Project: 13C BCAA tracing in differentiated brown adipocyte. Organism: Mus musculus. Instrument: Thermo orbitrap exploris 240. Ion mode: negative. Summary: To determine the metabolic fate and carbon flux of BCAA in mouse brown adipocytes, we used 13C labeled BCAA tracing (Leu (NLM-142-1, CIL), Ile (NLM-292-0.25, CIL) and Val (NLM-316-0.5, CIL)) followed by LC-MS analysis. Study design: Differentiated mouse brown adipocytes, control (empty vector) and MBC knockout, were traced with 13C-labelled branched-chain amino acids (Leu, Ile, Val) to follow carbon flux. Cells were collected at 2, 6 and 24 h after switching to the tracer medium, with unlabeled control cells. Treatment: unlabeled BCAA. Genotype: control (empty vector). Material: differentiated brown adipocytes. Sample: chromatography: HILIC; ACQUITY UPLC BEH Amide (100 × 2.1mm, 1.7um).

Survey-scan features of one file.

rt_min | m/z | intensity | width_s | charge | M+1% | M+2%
2.62 | 212.9808 | 8.0e5 | 24 | - | - | -
2.62 | 289.0332 | 7.6e5 | 10 | 1 | 13 | -
2.62 | 207.9535 | 3.2e5 | 27 | - | - | -
2.62 | 127.0037 | 2.1e5 | 34 | - | - | -
2.62 | 316.9213 | 1.9e5 | 14 | - | - | -
2.62 | 202.0976 | 1.4e5 | 8 | - | - | -
2.62 | 238.9908 | 1.2e5 | 9 | - | - | -
2.62 | 232.9739 | 9.4e4 | 14 | - | - | -
2.62 | 97.0044 | 7.8e4 | 24 | - | - | -
2.63 | 203.0865 | 5.2e5 | 19 | - | - | -
2.63 | 279.0294 | 3.9e5 | 63 | - | - | -
2.63 | 264.0127 | 3.8e5 | 25 | - | - | -
2.63 | 231.9436 | 2.8e5 | 53 | - | - | -
2.63 | 305.0071 | 1.1e5 | 9 | - | - | -
2.63 | 201.0585 | 9.7e4 | 15 | - | - | -
2.63 | 200.0498 | 8.9e4 | 18 | - | - | -
2.63 | 359.0775 | 8.5e4 | 15 | - | - | -
2.63 | 279.9867 | 8.3e4 | 24 | - | - | -
2.63 | 322.0465 | 8.1e4 | 40 | - | - | -
2.65 | 203.0743 | 5.8e5 | 11 | - | - | -
2.65 | 203.0859 | 4.7e5 | 12 | - | - | -
2.65 | 280.0675 | 2.0e5 | 17 | - | - | -
2.65 | 384.0981 | 1.8e5 | 10 | - | - | -
2.65 | 736.0064 | 1.4e5 | 23 | - | - | -
2.65 | 157.0506 | 1.3e5 | 31 | - | - | -
2.65 | 229.9451 | 9.0e4 | 17 | - | - | -
2.65 | 253.0403 | 8.9e4 | 51 | - | - | -
2.65 | 194.8558 | 8.3e4 | 40 | - | - | -
2.66 | 322.9790 | 2.1e5 | 24 | - | - | -
2.66 | 255.9683 | 1.5e5 | 7 | - | - | -
2.66 | 186.0456 | 8.5e4 | 16 | - | - | -
2.66 | 275.0538 | 8.5e4 | 9 | - | - | -
2.66 | 323.1979 | 8.5e4 | 25 | - | - | -
2.66 | 168.9893 | 8.4e4 | 13 | - | - | -
2.66 | 289.9023 | 8.2e4 | 14 | - | - | -
2.66 | 356.1711 | 8.1e4 | 13 | - | - | -
2.66 | 323.9161 | 8.1e4 | 23 | - | - | -
2.68 | 87.0027 | 4.0e5 | 9 | - | - | -
2.68 | 86.0249 | 3.0e5 | 26 | - | - | -
2.68 | 307.9421 | 2.7e5 | 24 | - | - | -
2.68 | 171.0430 | 2.4e5 | 10 | - | - | -
2.68 | 87.0179 | 1.9e5 | 8 | - | - | -
2.68 | 275.0458 | 1.5e5 | 16 | - | - | -
2.68 | 308.0084 | 1.3e5 | 24 | - | - | -
2.68 | 86.9898 | 1.0e5 | 21 | - | - | -
2.68 | 114.9363 | 1.0e5 | 28 | - | - | -
2.68 | 250.0569 | 9.8e4 | 9 | - | - | -
2.68 | 319.9586 | 8.0e4 | 21 | - | - | -
2.69 | 222.9643 | 1.1e6 | 12 | - | - | -
2.69 | 241.0695 | 4.2e5 | 24 | 1 | 11 | -
2.69 | 281.9845 | 2.8e5 | 26 | - | - | -
2.69 | 86.9990 | 2.0e5 | 10 | - | - | -
2.69 | 105.0194 | 1.7e5 | 13 | - | - | -
2.69 | 87.0205 | 1.5e5 | 21 | - | - | -
2.69 | 86.9967 | 1.3e5 | 24 | - | - | -
2.69 | 215.0329 | 1.0e5 | 10 | - | - | -
2.69 | 214.9790 | 9.7e4 | 21 | - | - | -
2.69 | 173.0400 | 7.9e4 | 7 | - | - | -
2.70 | 202.0865 | 1.0e6 | 10 | - | - | -
2.70 | 223.0824 | 5.4e5 | 10 | - | - | -
2.70 | 498.2896 | 4.2e5 | 13 | 1 | 35 | -
2.70 | 202.0884 | 3.3e5 | 24 | - | - | -
2.70 | 79.9573 | 2.8e5 | 8 | - | - | -
2.70 | 267.0723 | 2.1e5 | 11 | - | - | -
2.70 | 86.9881 | 1.4e5 | 9 | - | - | -
2.70 | 201.0709 | 1.1e5 | 18 | - | - | -
2.70 | 86.9939 | 1.1e5 | 23 | - | - | -
2.70 | 392.9190 | 1.1e5 | 24 | - | - | -
2.70 | 338.0417 | 9.8e4 | 24 | - | - | -
2.70 | 314.9369 | 8.1e4 | 14 | - | - | -
2.72 | 195.0876 | 6.4e5 | 9 | 1 | 8 | -
2.72 | 112.0041 | 4.8e5 | 31 | - | - | -
2.72 | 298.9627 | 3.8e5 | 14 | - | - | -
2.72 | 163.0400 | 2.2e5 | 10 | - | - | -
2.72 | 249.0630 | 1.7e5 | 12 | - | - | -
2.72 | 391.9820 | 8.5e4 | 24 | - | - | -
2.72 | 285.2073 | 8.3e4 | 16 | - | - | -
2.72 | 467.9804 | 8.2e4 | 10 | - | - | -
2.72 | 472.0853 | 7.9e4 | 9 | - | - | -
2.72 | 93.9729 | 7.8e4 | 10 | - | - | -
2.73 | 202.0729 | 9.6e5 | 16 | - | - | -
2.73 | 164.0214 | 2.9e5 | 109 | - | - | -
2.73 | 238.9383 | 1.9e5 | 25 | - | - | -
2.73 | 239.0774 | 1.7e5 | 10 | - | - | -
2.73 | 87.0166 | 1.6e5 | 6 | - | - | -
2.73 | 199.0110 | 1.3e5 | 17 | - | - | -
2.73 | 90.0164 | 8.3e4 | 22 | - | - | -
2.75 | 141.0170 | 1.1e6 | 5 | - | - | -
2.75 | 195.9454 | 3.2e5 | 16 | - | - | -
2.75 | 202.0541 | 1.3e5 | 18 | - | - | -
2.75 | 213.9839 | 9.6e4 | 24 | - | - | -
2.75 | 276.9809 | 8.3e4 | 11 | - | - | -
2.76 | 87.0160 | 2.1e5 | 9 | - | - | -
2.78 | 87.0122 | 6.6e5 | 4 | - | - | -
2.78 | 509.2886 | 2.6e5 | 10 | 1 | 27 | -
2.78 | 86.9997 | 2.2e5 | 16 | - | - | -
2.78 | 202.0923 | 2.1e5 | 14 | - | - | -
2.78 | 165.0782 | 1.7e5 | 10 | - | - | -
2.78 | 278.0520 | 1.3e5 | 24 | - | - | -
2.78 | 432.9766 | 1.2e5 | 24 | - | - | -
